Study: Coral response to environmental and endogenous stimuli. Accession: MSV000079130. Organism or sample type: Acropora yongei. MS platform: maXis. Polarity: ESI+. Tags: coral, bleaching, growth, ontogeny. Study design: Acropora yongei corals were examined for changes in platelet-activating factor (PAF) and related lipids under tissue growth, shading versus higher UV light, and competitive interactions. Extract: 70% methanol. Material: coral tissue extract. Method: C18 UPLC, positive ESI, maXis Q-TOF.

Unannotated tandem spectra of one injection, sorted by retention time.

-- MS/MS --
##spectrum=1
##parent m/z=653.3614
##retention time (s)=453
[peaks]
156.058 ... 40
159.973 ... 41
226.950 ... 34
243.947 ... 46
307.121 ... 36
359.219 ... 36
465.316 ... 31
483.197 ... 41
522.379 ... 32
549.154 ... 33
553.344 ... 32
554.076 ... 36
561.281 ... 55
575.312 ... 100
575.748 ... 32
609.349 ... 31
609.400 ... 50
610.351 ... 38
617.310 ... 36
635.333 ... 36
636.355 ... 38
650.341 ... 33

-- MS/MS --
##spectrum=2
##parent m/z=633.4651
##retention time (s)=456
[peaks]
137.061 ... 80
158.967 ... 62
175.076 ... 77
199.145 ... 76
207.141 ... 100
225.121 ... 59
226.940 ... 63
267.146 ... 62
279.147 ... 73
289.120 ... 85
299.165 ... 59
305.153 ... 71
310.919 ... 68
317.243 ... 63
358.875 ... 68
374.183 ... 67
378.337 ... 73
406.906 ... 68
409.286 ... 58
519.376 ... 59
521.792 ... 66
613.360 ... 68

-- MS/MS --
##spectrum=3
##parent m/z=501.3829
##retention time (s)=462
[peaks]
123.043 ... 82
128.953 ... 60
158.963 ... 82
203.065 ... 57
207.064 ... 57
222.980 ... 94
226.953 ... 91
238.981 ... 66
252.868 ... 61
263.280 ... 57
266.097 ... 58
278.895 ... 52
279.234 ... 81
288.032 ... 64
337.942 ... 76
342.944 ... 61
351.883 ... 100
367.154 ... 52
409.187 ... 66
441.311 ... 64
445.342 ... 63
458.848 ... 55

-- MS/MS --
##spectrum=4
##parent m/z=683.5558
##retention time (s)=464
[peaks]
129.093 ... 7
200.955 ... 6
239.168 ... 7
239.972 ... 7
278.907 ... 5
353.175 ... 11
353.265 ... 100
354.269 ... 30
355.266 ... 9
381.191 ... 4
383.164 ... 5
432.821 ... 5
457.309 ... 5
474.811 ... 5
476.874 ... 5
486.794 ... 7
501.757 ... 5
507.327 ... 5
570.169 ... 5
609.403 ... 5
649.101 ... 5
661.824 ... 5

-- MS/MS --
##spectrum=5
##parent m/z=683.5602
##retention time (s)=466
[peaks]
148.953 ... 12
179.070 ... 14
204.121 ... 12
209.076 ... 9
220.068 ... 11
226.953 ... 11
249.181 ... 10
267.127 ... 9
288.920 ... 10
347.265 ... 12
353.266 ... 100
354.270 ... 26
355.271 ... 11
357.166 ... 11
357.241 ... 11
378.020 ... 11
403.929 ... 8
421.201 ... 9
434.895 ... 9
504.848 ... 9
597.335 ... 10
634.161 ... 10

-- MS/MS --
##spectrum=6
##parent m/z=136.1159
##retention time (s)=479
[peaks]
92.054 ... 11
106.068 ... 38
117.061 ... 14
119.042 ... 16
119.073 ... 13
120.081 ... 69
121.089 ... 100
122.089 ... 14
125.073 ... 9
128.073 ... 7
134.100 ... 42
136.112 ... 25

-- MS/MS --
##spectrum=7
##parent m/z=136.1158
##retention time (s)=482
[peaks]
94.064 ... 35
106.066 ... 16
108.079 ... 12
118.069 ... 13
120.081 ... 31
121.088 ... 100
122.096 ... 17
122.897 ... 6
123.067 ... 10
132.079 ... 15
133.087 ... 15
134.097 ... 14

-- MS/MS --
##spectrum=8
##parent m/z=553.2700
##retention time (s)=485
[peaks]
158.968 ... 76
161.057 ... 47
175.040 ... 57
177.089 ... 57
181.087 ... 72
207.113 ... 60
255.123 ... 59
262.919 ... 51
263.917 ... 54
288.928 ... 52
299.169 ... 56
350.910 ... 55
368.287 ... 54
369.958 ... 61
393.321 ... 54
397.925 ... 50
404.923 ... 69
419.184 ... 100
468.788 ... 55
491.197 ... 59
492.853 ... 66
532.784 ... 48

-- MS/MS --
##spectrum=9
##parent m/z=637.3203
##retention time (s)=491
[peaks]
147.118 ... 15
155.102 ... 6
221.177 ... 7
226.952 ... 12
267.114 ... 6
304.913 ... 5
337.031 ... 7
350.913 ... 8
352.888 ... 6
363.209 ... 5
368.837 ... 6
393.092 ... 9
399.212 ... 7
417.245 ... 6
525.186 ... 18
526.160 ... 7
526.200 ... 7
570.712 ... 5
581.243 ... 100
582.254 ... 23
582.444 ... 6
583.251 ... 8

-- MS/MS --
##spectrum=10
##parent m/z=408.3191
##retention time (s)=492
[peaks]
119.082 ... 12
127.113 ... 16
135.002 ... 15
137.083 ... 14
150.090 ... 24
156.949 ... 18
164.108 ... 25
166.079 ... 14
178.123 ... 28
195.166 ... 18
206.152 ... 13
207.155 ... 13
220.125 ... 14
221.176 ... 29
249.157 ... 19
250.179 ... 100
251.177 ... 14
267.173 ... 13
280.160 ... 13
284.869 ... 18
370.870 ... 13
373.123 ... 12

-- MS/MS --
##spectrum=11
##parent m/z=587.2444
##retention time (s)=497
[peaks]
153.054 ... 32
200.949 ... 30
239.128 ... 35
251.126 ... 33
256.163 ... 36
262.928 ... 32
315.205 ... 30
342.873 ... 26
349.166 ... 27
411.847 ... 31
482.243 ... 36
484.190 ... 28
484.226 ... 29
511.220 ... 58
514.223 ... 33
527.206 ... 40
528.189 ... 27
542.778 ... 29
543.232 ... 100
544.239 ... 39
545.271 ... 27
569.224 ... 29

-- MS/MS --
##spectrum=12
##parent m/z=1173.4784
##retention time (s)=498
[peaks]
200.949 ... 6
438.188 ... 5
555.562 ... 6
576.436 ... 5
584.246 ... 10
586.176 ... 6
587.226 ... 100
587.306 ... 4
588.229 ... 44
588.894 ... 4
589.236 ... 11
590.240 ... 4
591.629 ... 4
608.334 ... 4
609.046 ... 4
974.923 ... 6
995.016 ... 5
1059.941 ... 5
1076.697 ... 4
1099.278 ... 5
1114.062 ... 5
1126.110 ... 7

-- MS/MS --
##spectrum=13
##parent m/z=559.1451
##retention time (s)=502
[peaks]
135.004 ... 100
158.970 ... 47
167.072 ... 40
220.937 ... 55
226.959 ... 62
268.961 ... 44
275.062 ... 43
278.177 ... 52
292.892 ... 48
305.212 ... 47
307.155 ... 39
312.882 ... 74
347.213 ... 40
359.256 ... 39
398.869 ... 43
407.332 ... 43
421.254 ... 43
488.254 ... 53
532.856 ... 44
541.157 ... 78
557.359 ... 46
557.402 ... 56

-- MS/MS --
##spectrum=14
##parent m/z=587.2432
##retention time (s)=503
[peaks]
159.968 ... 50
178.094 ... 69
200.168 ... 69
249.150 ... 67
301.209 ... 70
361.231 ... 55
369.302 ... 46
381.168 ... 52
405.193 ... 54
427.806 ... 46
458.864 ... 62
466.845 ... 61
467.223 ... 62
500.203 ... 51
511.221 ... 91
527.204 ... 51
541.287 ... 48
543.226 ... 100
543.263 ... 57
543.395 ... 46
585.328 ... 49
585.458 ... 54

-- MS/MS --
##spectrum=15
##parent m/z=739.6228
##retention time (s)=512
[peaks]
229.081 ... 12
262.933 ... 12
296.117 ... 13
308.906 ... 13
312.970 ... 11
317.252 ... 9
362.926 ... 14
365.155 ... 11
379.223 ... 14
380.125 ... 9
381.244 ... 11
381.298 ... 100
382.302 ... 27
383.251 ... 10
383.310 ... 13
396.898 ... 10
397.850 ... 10
430.909 ... 9
431.182 ... 11
595.299 ... 12
669.946 ... 12
685.327 ... 12

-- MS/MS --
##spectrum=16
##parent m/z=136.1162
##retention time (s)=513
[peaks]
93.071 ... 11
94.062 ... 9
106.066 ... 30
106.104 ... 3
107.070 ... 9
108.077 ... 12
119.075 ... 11
120.080 ... 60
121.089 ... 100
122.089 ... 34
132.079 ... 9
134.097 ... 19
134.123 ... 8

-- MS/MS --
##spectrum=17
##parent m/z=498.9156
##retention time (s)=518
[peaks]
127.042 ... 17
158.965 ... 36
189.057 ... 16
218.113 ... 12
226.952 ... 100
226.982 ... 24
231.219 ... 13
252.874 ... 16
254.113 ... 16
261.115 ... 14
280.130 ... 23
294.936 ... 18
315.160 ... 15
317.174 ... 15
321.166 ... 13
333.251 ... 14
342.270 ... 13
383.310 ... 18
384.882 ... 18
430.277 ... 19
474.801 ... 15
497.228 ... 14

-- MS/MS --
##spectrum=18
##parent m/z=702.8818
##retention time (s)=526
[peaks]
135.004 ... 21
160.964 ... 20
200.950 ... 16
226.952 ... 100
294.936 ... 15
298.023 ... 16
302.922 ... 16
307.044 ... 18
313.307 ... 16
371.153 ... 18
417.188 ... 12
463.815 ... 13
465.213 ... 16
466.880 ... 13
490.853 ... 14
532.108 ... 13
560.503 ... 13
562.522 ... 17
570.318 ... 14
640.789 ... 13
674.811 ... 19
699.417 ... 16

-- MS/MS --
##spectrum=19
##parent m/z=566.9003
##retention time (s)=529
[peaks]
144.076 ... 15
144.824 ... 8
148.983 ... 15
158.963 ... 69
182.090 ... 11
207.093 ... 15
211.081 ... 13
216.918 ... 10
223.090 ... 16
226.952 ... 100
262.932 ... 13
298.918 ... 10
316.894 ... 10
331.118 ... 8
336.934 ... 19
343.143 ... 14
347.967 ... 13
393.195 ... 9
397.250 ... 10
434.892 ... 18
499.364 ... 14
565.254 ... 9

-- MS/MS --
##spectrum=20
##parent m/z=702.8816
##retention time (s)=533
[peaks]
158.966 ... 16
184.071 ... 13
205.078 ... 13
226.953 ... 100
227.025 ... 11
231.164 ... 16
292.930 ... 9
294.944 ... 23
301.131 ... 16
310.875 ... 14
359.887 ... 9
362.926 ... 21
383.855 ... 10
391.248 ... 9
402.870 ... 9
430.937 ... 11
451.888 ... 13
493.869 ... 25
517.062 ... 9
585.175 ... 12
632.139 ... 13
701.371 ... 12

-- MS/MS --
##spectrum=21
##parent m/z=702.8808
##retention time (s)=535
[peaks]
158.968 ... 11
200.952 ... 10
226.953 ... 100
228.963 ... 13
243.932 ... 11
259.051 ... 12
294.948 ... 19
299.916 ... 15
305.192 ... 12
320.881 ... 12
348.312 ... 11
355.146 ... 9
362.924 ... 14
368.218 ... 16
378.686 ... 11
380.245 ... 10
430.916 ... 13
431.334 ... 14
481.205 ... 11
642.524 ... 11
645.397 ... 10
669.961 ... 11

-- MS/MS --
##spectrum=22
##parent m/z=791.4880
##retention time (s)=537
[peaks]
135.004 ... 32
173.136 ... 42
184.077 ... 43
226.951 ... 100
294.953 ... 43
311.942 ... 35
362.927 ... 52
447.904 ... 48
448.952 ... 32
483.250 ... 31
496.313 ... 25
515.270 ... 34
517.288 ... 34
518.283 ... 32
611.490 ... 37
615.083 ... 32
723.901 ... 39
780.253 ... 32
788.573 ... 28
789.134 ... 29
789.578 ... 42
789.894 ... 39

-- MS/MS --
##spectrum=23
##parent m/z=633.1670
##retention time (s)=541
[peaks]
135.002 ... 14
158.965 ... 27
200.950 ... 15
216.942 ... 13
226.953 ... 100
227.956 ... 12
255.082 ... 14
270.969 ... 20
301.117 ... 16
301.148 ... 19
330.890 ... 15
336.930 ... 13
340.149 ... 13
405.191 ... 14
414.785 ... 12
421.324 ... 14
430.918 ... 15
447.310 ... 13
486.313 ... 13
514.875 ... 14
584.680 ... 13
617.757 ... 13

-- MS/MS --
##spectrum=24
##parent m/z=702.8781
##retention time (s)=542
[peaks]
123.080 ... 12
158.963 ... 10
226.953 ... 100
257.145 ... 14
270.986 ... 14
274.114 ... 14
294.945 ... 23
348.283 ... 11
359.884 ... 15
362.924 ... 15
416.879 ... 15
426.779 ... 11
430.915 ... 18
476.324 ... 10
489.201 ... 10
499.160 ... 12
519.205 ... 11
540.816 ... 17
541.103 ... 11
667.434 ... 11
699.997 ... 10
700.940 ... 13

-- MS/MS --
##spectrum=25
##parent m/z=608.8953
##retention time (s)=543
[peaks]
158.962 ... 14
169.044 ... 16
200.951 ... 100
201.958 ... 14
213.168 ... 13
217.076 ... 16
235.138 ... 17
236.918 ... 13
237.068 ... 17
265.954 ... 16
270.979 ... 21
288.931 ... 15
320.855 ... 14
336.930 ... 24
360.899 ... 13
381.301 ... 14
386.866 ... 14
404.918 ... 16
535.206 ... 16
546.466 ... 17
569.324 ... 14
605.255 ... 13

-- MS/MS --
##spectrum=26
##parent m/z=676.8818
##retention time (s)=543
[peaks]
200.953 ... 100
201.955 ... 14
226.951 ... 19
230.918 ... 10
232.928 ... 8
265.963 ... 9
270.982 ... 12
325.158 ... 13
326.171 ... 15
336.925 ... 18
337.072 ... 12
337.847 ... 10
362.857 ... 11
362.936 ... 10
404.914 ... 8
405.920 ... 12
413.221 ... 10
472.909 ... 12
524.888 ... 8
573.525 ... 11
602.805 ... 8
669.404 ... 10

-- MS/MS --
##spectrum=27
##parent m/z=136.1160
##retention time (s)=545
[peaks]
90.050 ... 7
91.056 ... 5
97.083 ... 7
103.055 ... 8
105.044 ... 7
105.067 ... 4
106.065 ... 33
107.066 ... 7
107.084 ... 9
108.080 ... 8
115.061 ... 7
117.059 ... 7
118.072 ... 8
120.081 ... 45
121.088 ... 100
122.090 ... 7
131.077 ... 6
134.098 ... 21

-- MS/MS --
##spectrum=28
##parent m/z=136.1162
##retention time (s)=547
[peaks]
93.064 ... 6
103.056 ... 6
104.053 ... 5
105.057 ... 7
106.065 ... 28
107.069 ... 6
117.057 ... 7
118.067 ... 8
120.080 ... 51
121.089 ... 100
122.091 ... 13
134.098 ... 7
136.112 ... 29

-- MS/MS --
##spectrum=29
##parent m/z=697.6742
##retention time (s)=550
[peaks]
158.968 ... 5
159.970 ... 6
200.952 ... 5
218.916 ... 5
226.956 ... 5
276.934 ... 6
328.894 ... 5
342.873 ... 5
353.842 ... 5
353.909 ... 5
353.962 ... 5
354.894 ... 5
360.253 ... 7
360.325 ... 100
361.263 ... 7
361.333 ... 30
362.247 ... 6
362.329 ... 14
363.946 ... 5
411.185 ... 5
503.298 ... 8
532.875 ... 5

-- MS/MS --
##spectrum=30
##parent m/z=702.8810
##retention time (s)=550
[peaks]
158.967 ... 15
223.917 ... 11
226.951 ... 100
227.955 ... 14
237.108 ... 13
252.172 ... 10
265.957 ... 13
294.937 ... 19
356.892 ... 13
362.349 ... 14
362.929 ... 41
363.274 ... 10
364.896 ... 11
365.139 ... 14
404.278 ... 12
429.851 ... 13
471.208 ... 14
490.914 ... 13
499.119 ... 10
504.366 ... 11
568.096 ... 14
684.810 ... 11

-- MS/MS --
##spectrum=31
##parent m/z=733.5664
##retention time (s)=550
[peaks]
226.951 ... 35
275.238 ... 13
277.226 ... 11
294.933 ... 12
303.161 ... 12
351.185 ... 10
360.163 ... 14
375.367 ... 13
378.919 ... 12
393.041 ... 13
393.299 ... 100
394.305 ... 36
430.911 ... 22
459.155 ... 11
461.230 ... 12
462.192 ... 14
465.226 ... 14
529.824 ... 14
623.348 ... 10
649.890 ... 12
665.584 ... 10
714.125 ... 12

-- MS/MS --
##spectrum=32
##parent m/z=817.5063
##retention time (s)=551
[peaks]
227.952 ... 44
243.950 ... 61
260.986 ... 43
270.979 ... 42
294.943 ... 48
304.132 ... 48
336.932 ... 50
338.931 ... 65
360.314 ... 60
365.200 ... 51
373.034 ... 45
378.911 ... 42
393.303 ... 100
429.236 ... 53
434.887 ... 43
477.079 ... 45
496.295 ... 60
515.289 ... 43
545.156 ... 45
575.820 ... 50
611.800 ... 44
683.279 ... 59

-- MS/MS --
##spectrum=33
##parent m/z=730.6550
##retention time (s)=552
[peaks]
135.004 ... 4
156.932 ... 5
222.929 ... 5
226.951 ... 14
256.976 ... 5
302.943 ... 6
329.168 ... 4
358.149 ... 4
359.159 ... 5
361.323 ... 5
388.854 ... 4
389.847 ... 4
389.884 ... 5
393.298 ... 100
394.305 ... 36
395.152 ... 4
395.298 ... 8
408.892 ... 5
430.280 ... 4
437.801 ... 4
492.843 ... 4
527.765 ... 4

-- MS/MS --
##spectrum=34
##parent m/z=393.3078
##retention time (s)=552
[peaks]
95.082 ... 15
110.104 ... 13
141.851 ... 21
149.024 ... 100
149.150 ... 12
150.029 ... 32
167.036 ... 19
186.866 ... 14
255.944 ... 14
264.269 ... 15
281.179 ... 17
295.162 ... 21
359.246 ... 11
373.199 ... 13
391.230 ... 15

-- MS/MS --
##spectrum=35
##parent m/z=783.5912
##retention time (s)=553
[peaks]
393.299 ... 100
394.301 ... 30
395.305 ... 6
413.269 ... 67
414.269 ... 22
415.270 ... 3
417.364 ... 4

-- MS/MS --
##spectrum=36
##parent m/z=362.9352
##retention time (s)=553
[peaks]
90.976 ... 26
104.965 ... 17
109.106 ... 32
158.964 ... 100
159.973 ... 24
226.950 ... 61
267.905 ... 11
275.129 ... 19
277.180 ... 16
295.121 ... 29
305.164 ... 12
305.206 ... 15
346.202 ... 12
360.329 ... 14
361.203 ... 17
361.242 ... 16
361.281 ... 18
361.297 ... 17
361.310 ... 17

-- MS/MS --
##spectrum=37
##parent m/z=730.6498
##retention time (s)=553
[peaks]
188.942 ... 9
226.955 ... 34
263.122 ... 9
266.035 ... 10
294.933 ... 10
321.865 ... 9
336.116 ... 8
336.922 ... 18
338.112 ... 10
388.870 ... 11
393.155 ... 8
393.299 ... 100
394.302 ... 45
395.309 ... 10
420.250 ... 13
420.924 ... 13
430.904 ... 11
476.089 ... 13
498.910 ... 17
640.825 ... 8
689.605 ... 9
698.497 ... 11

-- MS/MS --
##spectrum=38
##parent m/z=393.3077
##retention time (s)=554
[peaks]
121.027 ... 5
149.023 ... 100
150.027 ... 24
188.953 ... 20
200.952 ... 10
208.099 ... 12
247.156 ... 12
261.137 ... 10
277.189 ... 15
281.166 ... 12
282.185 ... 13
327.153 ... 9
333.170 ... 10

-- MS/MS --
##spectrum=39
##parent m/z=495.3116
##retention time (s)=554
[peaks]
135.002 ... 45
157.084 ... 48
158.967 ... 100
220.940 ... 36
222.122 ... 45
222.950 ... 37
226.950 ... 45
229.228 ... 67
267.120 ... 25
269.098 ... 35
273.112 ... 45
293.141 ... 94
294.943 ... 22
303.234 ... 28
306.142 ... 46
318.816 ... 25
335.113 ... 48
359.140 ... 43
401.856 ... 62
409.259 ... 37
436.204 ... 48
473.799 ... 36

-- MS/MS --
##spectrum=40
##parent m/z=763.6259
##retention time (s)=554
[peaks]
158.958 ... 10
216.930 ... 10
218.921 ... 9
226.952 ... 17
243.935 ... 8
284.917 ... 9
309.164 ... 8
323.205 ... 9
352.894 ... 10
391.338 ... 11
393.298 ... 100
394.303 ... 26
420.877 ... 9
420.969 ... 9
421.907 ... 15
425.316 ... 8
435.224 ... 8
653.461 ... 10
698.802 ... 10
718.867 ... 9
728.831 ... 9
760.419 ... 8

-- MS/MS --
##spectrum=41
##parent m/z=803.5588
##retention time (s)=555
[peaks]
159.035 ... 19
209.082 ... 17
226.952 ... 14
270.985 ... 17
294.940 ... 20
310.934 ... 17
336.931 ... 22
393.862 ... 18
394.893 ... 24
413.267 ... 100
414.267 ... 43
415.194 ... 18
415.267 ... 23
439.214 ... 17
465.201 ... 31
472.911 ... 22
489.888 ... 15
508.854 ... 22
515.882 ... 15
531.888 ... 14
550.835 ... 18
558.874 ... 14

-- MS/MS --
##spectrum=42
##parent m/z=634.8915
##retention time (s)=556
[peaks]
107.967 ... 11
158.966 ... 20
200.947 ... 8
226.952 ... 100
227.052 ... 9
234.154 ... 8
237.141 ... 8
245.117 ... 11
267.123 ... 11
268.149 ... 12
275.248 ... 10
313.776 ... 9
330.245 ... 8
362.841 ... 9
362.923 ... 17
363.854 ... 9
378.926 ... 9
385.216 ... 9
571.449 ... 10
616.816 ... 8
633.164 ... 12
633.390 ... 10

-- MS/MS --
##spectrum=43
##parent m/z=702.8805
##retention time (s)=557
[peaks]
134.995 ... 9
158.960 ... 24
200.955 ... 10
226.953 ... 100
227.961 ... 10
235.260 ... 9
235.743 ... 12
241.148 ... 13
265.973 ... 10
280.899 ... 10
294.944 ... 32
311.151 ... 13
331.233 ... 12
362.929 ... 21
365.154 ... 11
415.230 ... 11
427.128 ... 10
430.913 ... 19
467.151 ... 10
496.840 ... 12
498.816 ... 10
699.401 ... 10

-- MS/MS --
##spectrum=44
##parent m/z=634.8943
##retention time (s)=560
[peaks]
90.980 ... 12
150.976 ... 13
158.964 ... 28
164.145 ... 12
184.887 ... 11
202.164 ... 11
216.768 ... 11
226.952 ... 100
226.995 ... 13
253.193 ... 11
265.967 ... 13
294.939 ... 12
331.925 ... 13
355.869 ... 16
359.264 ... 12
359.879 ... 18
362.921 ... 22
393.300 ... 11
514.905 ... 12
548.851 ... 11
577.315 ... 13
598.892 ... 13

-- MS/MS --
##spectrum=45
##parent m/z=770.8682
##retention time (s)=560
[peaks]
104.996 ... 17
158.963 ... 28
226.953 ... 100
227.955 ... 13
241.955 ... 15
255.898 ... 16
270.978 ... 17
294.939 ... 13
327.098 ... 15
362.928 ... 59
363.930 ... 27
367.145 ... 15
369.196 ... 13
395.858 ... 15
413.275 ... 15
414.261 ... 20
430.918 ... 25
431.242 ... 18
431.994 ... 15
485.882 ... 15
498.909 ... 20
650.876 ... 16

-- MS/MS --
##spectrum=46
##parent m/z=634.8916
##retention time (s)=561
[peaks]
145.104 ... 8
156.075 ... 9
158.964 ... 8
176.113 ... 6
186.124 ... 9
226.953 ... 100
227.956 ... 15
228.951 ... 9
243.221 ... 6
294.858 ... 7
294.946 ... 7
318.003 ... 7
352.903 ... 9
362.929 ... 17
366.208 ... 8
393.293 ... 8
407.823 ... 6
429.266 ... 5
499.333 ... 6
557.516 ... 7
594.814 ... 6
604.341 ... 7

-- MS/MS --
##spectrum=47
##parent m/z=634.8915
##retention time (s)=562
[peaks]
123.042 ... 8
158.964 ... 33
160.971 ... 8
161.932 ... 11
181.140 ... 13
195.094 ... 10
216.926 ... 11
226.952 ... 100
227.958 ... 27
261.114 ... 8
261.774 ... 9
263.163 ... 8
294.940 ... 28
295.127 ... 8
344.866 ... 9
362.931 ... 22
376.853 ... 7
383.235 ... 9
463.159 ... 9
612.799 ... 9
633.124 ... 10
633.255 ... 13

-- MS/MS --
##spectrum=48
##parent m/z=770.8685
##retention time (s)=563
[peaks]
104.104 ... 11
158.966 ... 38
200.964 ... 16
226.952 ... 100
294.939 ... 33
295.935 ... 12
329.258 ... 13
336.926 ... 15
362.926 ... 30
363.930 ... 15
388.853 ... 14
389.340 ... 12
392.882 ... 14
407.176 ... 13
408.297 ... 13
413.298 ... 15
430.911 ... 31
432.924 ... 21
493.873 ... 13
605.407 ... 12
641.842 ... 11
767.564 ... 12

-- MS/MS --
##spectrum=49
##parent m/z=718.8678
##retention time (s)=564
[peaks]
151.074 ... 13
158.965 ... 34
175.956 ... 16
200.950 ... 19
226.953 ... 100
227.091 ... 19
240.901 ... 14
242.922 ... 18
243.942 ... 23
305.139 ... 22
308.900 ... 15
310.951 ... 13
311.938 ... 14
336.930 ... 19
378.913 ... 29
403.865 ... 17
421.037 ... 14
464.891 ... 21
530.864 ... 15
584.919 ... 14
609.871 ... 16
688.857 ... 19

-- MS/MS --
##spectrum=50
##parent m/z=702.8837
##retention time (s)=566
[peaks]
150.979 ... 10
158.963 ... 24
226.951 ... 100
227.959 ... 10
294.936 ... 28
340.145 ... 10
345.214 ... 12
362.346 ... 8
362.931 ... 62
363.919 ... 10
366.890 ... 10
367.146 ... 11
371.168 ... 11
393.309 ... 9
414.911 ... 13
430.916 ... 11
446.909 ... 12
451.194 ... 10
498.381 ... 9
498.848 ... 13
510.868 ... 10
656.257 ... 10

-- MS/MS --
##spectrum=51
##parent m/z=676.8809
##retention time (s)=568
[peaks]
155.804 ... 16
158.964 ... 15
200.952 ... 100
202.989 ... 22
226.957 ... 37
227.959 ... 20
252.883 ... 18
285.067 ... 16
287.205 ... 17
305.174 ... 13
332.139 ... 16
336.927 ... 84
362.938 ... 17
393.293 ... 16
407.939 ... 14
417.887 ... 14
437.198 ... 14
475.410 ... 17
514.898 ... 15
599.878 ... 18
608.806 ... 15
673.421 ... 16

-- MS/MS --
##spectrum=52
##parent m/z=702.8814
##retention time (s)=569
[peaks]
158.962 ... 19
226.952 ... 100
243.947 ... 10
269.137 ... 9
294.939 ... 8
300.129 ... 12
336.933 ... 11
354.909 ... 11
362.932 ... 25
363.930 ... 8
397.245 ... 12
399.207 ... 10
400.214 ... 10
416.854 ... 8
430.833 ... 9
430.918 ... 8
439.159 ... 8
462.893 ... 9
519.884 ... 8
561.478 ... 11
633.930 ... 10
699.690 ... 9

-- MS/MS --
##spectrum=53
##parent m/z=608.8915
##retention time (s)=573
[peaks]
129.992 ... 11
184.890 ... 10
200.953 ... 100
201.961 ... 11
226.952 ... 19
249.172 ... 10
253.102 ... 8
276.944 ... 10
283.263 ... 10
320.274 ... 8
333.210 ... 9
336.925 ... 17
337.858 ... 8
339.942 ... 12
349.185 ... 8
375.266 ... 8
409.774 ... 11
448.821 ... 8
472.340 ... 9
473.244 ... 8
576.398 ... 9
607.377 ... 15

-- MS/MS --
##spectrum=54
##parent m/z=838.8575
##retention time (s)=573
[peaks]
129.988 ... 12
158.963 ... 12
158.980 ... 12
216.935 ... 13
226.948 ... 83
265.114 ... 12
294.940 ... 22
308.930 ... 15
336.933 ... 13
362.930 ... 62
393.198 ... 15
396.385 ... 14
404.910 ... 15
416.968 ... 12
430.913 ... 100
434.049 ... 14
498.812 ... 14
498.903 ... 16
566.863 ... 11
566.902 ... 15
638.921 ... 14
676.865 ... 11

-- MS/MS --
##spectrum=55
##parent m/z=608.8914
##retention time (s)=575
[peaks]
136.010 ... 12
158.967 ... 12
162.941 ... 13
191.095 ... 11
197.973 ... 12
200.952 ... 100
201.958 ... 10
210.087 ... 12
226.949 ... 42
235.138 ... 11
255.233 ... 13
336.926 ... 18
413.262 ... 11
420.858 ... 9
437.205 ... 15
443.302 ... 10
447.898 ... 9
458.298 ... 12
471.280 ... 9
473.283 ... 9
605.280 ... 11
605.397 ... 13

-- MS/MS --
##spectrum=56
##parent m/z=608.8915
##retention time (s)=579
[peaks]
107.920 ... 8
132.984 ... 10
158.965 ... 18
162.944 ... 8
197.078 ... 8
200.952 ... 100
201.963 ... 7
202.954 ... 10
226.950 ... 13
252.873 ... 8
253.139 ... 9
269.957 ... 9
270.974 ... 13
336.931 ... 18
438.263 ... 7
440.824 ... 9
507.305 ... 7
551.333 ... 7
574.378 ... 9
584.784 ... 7
585.381 ... 9
606.523 ... 8

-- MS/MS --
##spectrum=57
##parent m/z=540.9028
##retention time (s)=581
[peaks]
125.133 ... 15
135.004 ... 16
136.003 ... 14
158.963 ... 12
174.952 ... 22
177.128 ... 10
200.954 ... 100
201.957 ... 12
243.944 ... 20
265.979 ... 12
270.978 ... 14
279.157 ... 12
299.199 ... 17
336.933 ... 13
366.813 ... 13
405.258 ... 12
405.326 ... 14
425.829 ... 14
467.370 ... 11
479.241 ... 18
538.378 ... 15
539.389 ... 16

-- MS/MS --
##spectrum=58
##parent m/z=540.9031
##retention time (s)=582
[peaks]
129.990 ... 12
133.984 ... 13
134.999 ... 11
137.061 ... 16
158.962 ... 13
196.110 ... 13
200.842 ... 9
200.953 ... 100
203.071 ... 9
214.987 ... 10
218.921 ... 9
226.953 ... 10
243.953 ... 11
252.883 ... 12
265.957 ... 9
268.941 ... 9
291.885 ... 12
321.240 ... 9
334.843 ... 18
359.030 ... 15
459.376 ... 13
475.350 ... 9

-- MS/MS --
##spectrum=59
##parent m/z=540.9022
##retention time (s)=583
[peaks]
130.991 ... 10
134.017 ... 9
135.002 ... 10
158.965 ... 18
200.954 ... 100
202.952 ... 12
202.994 ... 16
226.952 ... 11
249.147 ... 11
252.874 ... 23
255.145 ... 9
269.049 ... 10
272.968 ... 9
280.933 ... 10
307.170 ... 10
310.917 ... 10
374.908 ... 9
375.178 ... 11
405.844 ... 9
446.056 ... 9
474.332 ... 10
479.425 ... 11

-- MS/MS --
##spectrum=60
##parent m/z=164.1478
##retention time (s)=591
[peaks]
91.052 ... 7
93.067 ... 4
95.078 ... 3
106.069 ... 6
107.071 ... 6
120.078 ... 12
120.102 ... 6
121.088 ... 12
122.086 ... 8
133.087 ... 5
134.097 ... 63
135.104 ... 100
135.847 ... 3
136.109 ... 16
146.074 ... 7
146.096 ... 13
148.111 ... 8
149.120 ... 18
150.126 ... 8
164.144 ... 27
